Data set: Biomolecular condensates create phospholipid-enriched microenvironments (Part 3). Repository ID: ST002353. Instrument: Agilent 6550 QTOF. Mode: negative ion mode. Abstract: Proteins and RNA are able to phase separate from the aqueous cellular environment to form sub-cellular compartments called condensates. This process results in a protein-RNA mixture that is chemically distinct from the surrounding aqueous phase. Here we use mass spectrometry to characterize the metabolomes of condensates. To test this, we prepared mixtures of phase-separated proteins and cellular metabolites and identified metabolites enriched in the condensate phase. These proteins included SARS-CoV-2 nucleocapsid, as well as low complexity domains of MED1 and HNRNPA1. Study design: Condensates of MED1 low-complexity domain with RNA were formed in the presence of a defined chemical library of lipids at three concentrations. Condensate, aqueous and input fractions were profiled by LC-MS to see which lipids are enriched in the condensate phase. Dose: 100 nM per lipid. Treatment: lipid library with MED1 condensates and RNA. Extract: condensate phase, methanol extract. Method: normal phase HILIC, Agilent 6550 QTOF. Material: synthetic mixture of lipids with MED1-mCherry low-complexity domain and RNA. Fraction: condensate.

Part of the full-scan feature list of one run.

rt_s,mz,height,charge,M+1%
39,351.220,7.3e4,-,-
39,298.035,7.0e4,-,-
40,232.925,4.8e5,-,-
40,335.046,9.6e4,-,-
40,310.902,7.4e4,-,-
41,292.891,1.0e5,-,-
41,292.945,9.0e4,-,-
41,234.922,6.7e4,-,-
42,233.154,1.0e5,-,-
42,379.251,8.6e4,-,-
42,61.988,7.9e4,-,-
42,233.924,7.9e4,-,-
42,88.004,5.2e4,-,-
42,118.993,4.8e4,-,-
43,309.170,8.4e4,-,-
43,170.082,7.6e4,-,-
43,637.092,7.1e4,-,-
44,283.264,2.7e5,1,19
44,144.992,1.3e5,-,-
44,293.178,6.3e4,-,-
45,172.958,1.8e5,-,-
45,227.201,7.0e4,-,-
45,239.128,6.9e4,-,-
45,641.089,6.2e4,-,-
45,146.040,5.7e4,-,-
46,162.983,8.0e4,-,-
47,248.974,1.7e6,1,2
47,123.043,3.4e5,-,-
47,145.540,2.5e5,-,-
47,273.072,9.6e4,-,-
47,94.995,8.2e4,-,-
47,158.106,4.9e4,-,-
48,291.087,2.5e7,1,24
48,145.038,2.8e6,-,-
48,351.049,1.8e5,1,20
48,369.060,1.5e5,-,-
48,247.093,1.1e5,-,-
48,187.072,5.9e4,-,-
49,605.155,2.5e5,1,24
49,621.129,6.9e4,-,-
52,98.950,1.4e7,-,-
52,100.947,4.7e6,-,-
52,391.040,8.3e5,1,12
52,421.226,1.5e5,1,24
52,591.033,1.3e5,-,-
52,342.944,9.5e4,-,-
52,314.938,5.2e4,-,-
54,294.951,1.2e5,-,-
54,658.925,5.5e4,-,-
55,299.946,4.3e6,-,-
55,598.893,2.1e5,-,-
55,260.946,5.1e4,-,-
56,300.940,3.8e6,1,4
56,280.953,1.1e6,1,5
56,415.926,5.0e5,-,-
56,417.923,1.9e5,-,-
56,398.899,1.0e5,-,-
56,215.932,9.8e4,-,-
56,443.952,9.2e4,-,-
56,643.948,5.9e4,-,-
57,615.920,2.0e6,1,10
57,198.905,1.0e5,-,-
57,200.903,6.4e4,-,-
57,217.929,6.0e4,-,-
57,220.887,6.1e4,-,-
58,265.148,3.8e5,1,16
58,535.913,6.0e4,-,-
60,298.948,2.5e7,-,-
61,557.238,1.3e5,1,26
62,435.957,3.8e5,1,9
63,665.390,6.9e4,1,43
64,339.200,1.3e6,1,20
64,489.277,4.8e5,1,31
64,651.375,1.3e5,1,38
64,212.980,6.6e4,-,-
65,617.274,5.0e5,-,-
65,637.359,1.4e5,1,40
66,631.290,3.1e5,1,34
66,168.990,1.5e5,-,-
67,311.169,2.8e6,1,18
67,325.185,2.3e6,1,18
67,623.343,1.0e5,1,39
68,297.153,8.8e5,1,18
68,603.259,5.8e5,1,32
68,589.243,1.9e5,1,31
68,618.277,1.7e5,1,33
68,417.210,9.3e4,-,-
69,126.953,6.5e4,-,-
72,326.030,2.6e5,1,19
72,417.073,5.3e4,-,-
73,410.161,4.8e4,-,-
74,207.012,2.3e5,1,11
74,146.967,1.3e5,-,-
74,309.101,9.6e4,-,-
74,499.102,7.1e4,1,23
74,396.146,6.1e4,-,-
75,248.974,1.5e6,1,2
75,161.914,3.8e5,-,-
75,110.976,3.7e5,-,-
75,403.066,3.3e5,1,14
75,124.985,6.9e4,-,-
76,664.307,9.2e4,1,36
76,349.096,8.5e4,-,-
76,118.993,5.4e4,-,-
77,485.283,2.9e6,1,31
77,112.986,8.1e5,1,2
77,473.282,4.0e5,1,29
77,171.012,3.8e5,1,9
77,268.991,2.5e5,-,-
77,636.276,1.3e5,1,30
77,68.996,1.3e5,-,-
77,608.245,1.2e5,1,26
77,162.982,1.0e5,-,-
77,169.017,9.6e4,-,-
77,709.300,8.8e4,1,34
77,182.980,6.5e4,-,-
77,962.325,6.1e4,1,68
77,995.335,5.3e4,-,-
77,737.329,4.9e4,1,40
77,200.003,4.7e4,-,-
78,133.992,2.7e6,1,4
78,946.349,1.2e6,1,56
78,80.965,1.4e5,-,-
78,653.243,1.0e5,1,34
78,681.270,9.3e4,1,32
78,490.983,7.0e4,-,-
78,283.111,7.0e4,-,-
78,218.986,6.8e4,-,-
78,144.992,6.7e4,-,-
78,935.979,6.3e4,-,-
78,580.214,5.7e4,1,27
79,426.083,2.2e6,1,15
79,777.372,1.5e5,1,45
79,463.099,1.3e5,1,22
79,625.215,9.8e4,1,29
79,154.064,8.3e4,-,-
79,155.071,5.2e4,-,-
80,801.984,1.5e6,1,18
80,783.994,4.8e4,-,-
81,919.330,6.7e5,1,57
81,774.964,2.4e5,1,19
81,422.229,1.2e5,-,-
81,658.237,8.9e4,1,28
81,591.403,8.6e4,1,36
81,621.304,8.1e4,1,46
81,698.286,7.1e4,1,39
81,686.269,6.5e4,1,32
81,139.004,6.0e4,-,-
81,648.323,5.7e4,1,52
81,818.487,5.2e4,1,46
81,903.334,4.8e4,1,57
81,522.322,4.6e4,1,39
82,479.224,2.6e5,1,38
82,153.869,1.0e5,-,-
82,155.866,7.4e4,-,-
82,671.266,6.1e4,1,40
82,564.346,5.7e4,-,-
82,506.243,5.4e4,-,-
82,563.371,4.9e4,-,-
83,233.155,8.5e4,1,19
83,613.459,6.7e4,-,-
83,640.478,6.1e4,-,-
83,239.129,4.7e4,-,-
84,337.142,1.0e5,-,-
84,247.032,6.2e4,-,-
84,334.001,5.7e4,-,-
85,283.265,9.4e5,1,18
85,319.240,2.2e5,1,19
85,390.240,1.8e5,1,24
85,426.216,1.6e5,1,25
85,561.488,1.4e5,1,40
85,453.235,1.4e5,1,27
85,519.251,7.2e4,1,33
86,393.278,5.7e5,1,22
86,281.249,4.6e5,1,20
86,317.225,1.6e5,1,20
86,279.233,8.5e4,-,-
86,604.261,5.9e4,1,39
86,686.420,5.5e4,1,44
86,369.982,4.8e4,-,-
87,410.222,5.9e6,1,22
87,437.241,3.2e6,1,21
87,61.988,2.2e6,-,-
87,255.234,1.4e6,1,16
87,110.976,3.5e5,-,-
87,170.998,2.9e5,-,-
87,171.009,1.6e5,-,-
87,234.005,1.6e5,1,16
87,309.102,8.9e4,1,16
87,486.227,6.9e4,1,30
88,372.304,7.2e5,1,25
88,227.202,4.2e5,1,18
88,242.176,1.7e5,1,15
88,278.153,6.1e4,-,-
88,341.161,5.7e4,-,-
88,365.246,4.7e4,-,-
89,333.220,1.8e5,1,21
89,297.244,9.5e4,-,-
89,386.283,6.4e4,1,29
89,329.038,5.3e4,-,-
90,121.030,5.4e5,1,8
90,421.155,3.3e5,1,25
90,293.176,2.7e5,1,19
90,269.139,1.3e5,-,-
90,329.153,1.1e5,-,-
90,345.148,9.5e4,-,-
90,448.174,7.4e4,1,48
90,356.171,4.9e4,-,-
91,309.171,2.8e5,1,19
91,388.298,2.1e5,1,25
91,404.293,1.9e5,1,27
91,434.879,1.9e5,1,14
91,282.882,1.8e5,-,-
91,284.879,1.0e5,-,-
91,129.024,7.3e4,-,-
91,353.200,7.3e4,-,-
91,418.272,4.8e4,-,-
92,250.910,3.9e5,1,8
92,388.190,2.0e5,-,-
92,253.145,6.7e4,-,-
92,415.209,5.9e4,-,-
93,402.907,1.4e6,1,13
93,429.925,2.6e5,1,15
93,406.900,1.6e5,-,-
93,352.213,1.5e5,-,-
93,406.305,1.3e5,1,25
93,402.278,1.1e5,-,-
93,233.155,9.8e4,1,20
93,390.187,7.2e4,-,-
94,420.288,1.4e5,1,30
94,416.922,7.0e4,-,-
95,218.939,5.3e5,1,6
95,183.067,2.2e5,1,10
95,313.065,2.1e5,1,13
95,605.155,1.9e5,1,23
95,586.875,8.2e4,-,-
95,588.871,6.3e4,-,-
95,289.169,5.9e4,-,-
95,621.129,5.6e4,-,-
95,344.163,5.0e4,-,-
96,370.935,1.0e6,1,11
96,397.953,1.7e5,1,17
96,374.928,8.8e4,-,-
96,384.950,6.9e4,-,-
97,554.903,1.3e5,-,-
97,556.899,9.3e4,-,-
97,422.297,5.6e4,-,-
97,424.983,5.4e4,-,-
98,186.967,3.2e6,1,5
98,34.968,8.2e5,-,-
98,59.014,4.1e5,-,-
98,36.965,3.7e5,-,-
98,522.931,2.9e5,1,18
98,211.011,2.7e5,-,-
98,241.108,1.1e5,-,-
98,190.959,1.0e5,-,-
98,381.010,6.3e4,-,-
98,190.015,5.0e4,-,-
98,485.998,4.7e4,-,-
99,365.981,1.1e5,-,-
100,338.963,1.3e6,1,11
100,214.989,7.0e5,-,-
100,490.959,2.2e5,-,-
100,216.986,2.2e5,-,-
100,492.956,1.2e5,-,-
100,342.957,8.4e4,-,-
100,352.979,8.4e4,-,-
101,437.995,1.2e5,-,-
101,436.282,7.0e4,-,-
102,773.535,1.3e6,1,45
102,745.504,1.0e6,1,41
102,747.518,9.6e5,1,43
102,719.487,7.7e5,1,41
102,377.222,2.8e5,-,-
102,1065.624,2.3e5,1,57
102,1039.607,1.9e5,1,51
102,170.083,1.8e5,-,-
102,1037.593,1.8e5,1,56
102,733.502,1.6e5,1,38
102,759.518,1.5e5,-,-
102,1011.577,1.4e5,1,56
102,387.045,1.3e5,-,-
103,292.087,4.6e6,1,17
103,291.153,2.1e6,-,-
103,393.989,4.7e4,-,-
104,247.093,8.6e4,-,-
104,273.072,7.5e4,-,-
108,305.099,9.4e4,-,-
109,571.165,1.8e5,1,33
109,863.256,6.6e4,-,-
109,290.099,6.0e4,-,-
110,198.955,5.8e4,-,-
111,330.919,2.3e5,1,24
111,329.922,5.0e4,-,-
112,312.908,2.2e5,1,27
112,258.921,1.2e5,-,-
112,311.912,5.0e4,-,-
113,165.020,1.4e5,-,-
113,336.899,9.8e4,-,-
113,286.912,9.7e4,-,-
113,288.909,5.6e4,-,-
113,232.925,5.3e4,-,-
114,172.958,9.9e4,-,-
115,208.935,2.1e6,-,-
115,210.932,8.1e5,-,-
115,209.935,2.0e5,-,-
115,211.932,7.4e4,-,-
115,351.049,6.4e4,-,-
115,212.930,5.7e4,-,-
117,130.957,9.2e4,-,-
117,153.869,5.8e4,-,-
117,369.060,5.4e4,-,-
118,326.031,2.7e5,1,20
118,154.966,2.6e5,-,-
118,136.892,1.2e5,-,-
118,417.072,7.8e4,-,-
118,345.150,5.9e4,-,-
118,138.020,4.7e4,-,-
119,231.018,5.6e4,-,-
119,296.064,4.6e4,-,-
120,182.023,1.1e5,-,-
120,233.155,8.5e4,-,-
121,344.163,7.2e4,-,-
121,288.014,6.2e4,-,-
121,431.220,5.7e4,-,-
122,342.002,7.2e4,-,-
123,242.176,2.8e5,1,17
124,278.153,1.3e5,-,-
125,228.161,7.6e4,-,-
125,168.982,6.2e4,-,-
129,279.039,8.4e4,-,-
130,352.213,6.0e4,-,-
132,691.399,8.0e4,1,45
135,92.928,1.7e5,-,-
135,94.925,1.1e5,-,-
138,388.189,8.3e4,-,-
145,212.034,5.4e4,-,-
145,303.218,5.2e4,-,-
146,80.966,8.0e5,-,-
146,110.977,4.4e5,-,-
148,248.130,5.2e4,-,-
152,571.165,2.2e5,1,33
152,127.017,1.4e5,-,-
152,277.193,7.5e4,-,-
153,152.003,2.2e5,1,8
153,447.134,2.1e5,1,22
153,184.008,1.5e5,-,-
153,276.138,1.0e5,-,-
153,196.030,5.6e4,-,-
153,129.015,5.2e4,-,-
155,311.154,3.6e5,1,17
155,134.867,6.2e4,-,-
157,497.168,7.7e5,1,28
157,421.065,6.1e4,-,-
158,483.152,1.5e5,1,28
159,365.222,1.7e5,-,-
159,511.183,6.7e4,-,-
159,367.219,5.4e4,-,-
160,335.048,1.9e5,1,14
160,733.502,1.2e5,1,43
160,519.149,1.1e5,1,31
161,343.995,1.1e6,-,-
161,773.535,1.1e6,1,47
161,747.519,8.5e5,1,44
161,745.503,4.0e5,1,42
161,719.487,3.5e5,1,39
161,91.041,1.9e5,-,-
161,759.518,1.1e5,1,45
161,721.500,1.1e5,1,34
161,342.003,7.5e4,1,27
161,214.040,5.9e4,-,-
161,809.520,4.7e4,1,47
162,192.052,8.5e5,1,8
162,124.992,1.5e5,-,-
162,166.985,1.3e5,-,-
162,182.980,1.0e5,-,-
162,184.997,9.1e4,-,-
162,228.029,9.0e4,-,-
162,286.970,8.8e4,-,-
162,226.040,8.2e4,-,-
162,284.026,7.2e4,-,-
162,163.025,6.1e4,-,-
162,173.057,6.1e4,-,-
162,290.099,6.0e4,-,-
162,436.024,5.8e4,-,-
162,154.019,5.8e4,-,-
162,120.067,5.6e4,-,-
163,403.067,4.2e5,1,12
163,134.895,3.4e5,-,-
163,94.982,7.2e4,-,-
163,739.224,6.5e4,-,-
163,135.030,5.6e4,-,-
164,264.952,1.3e6,1,7
164,1065.624,2.8e5,1,58
164,1039.608,2.6e5,1,53
164,400.954,2.3e5,-,-
164,417.080,2.2e5,-,-
164,188.982,2.1e5,-,-
164,138.985,1.7e5,-,-
164,153.869,1.2e5,-,-
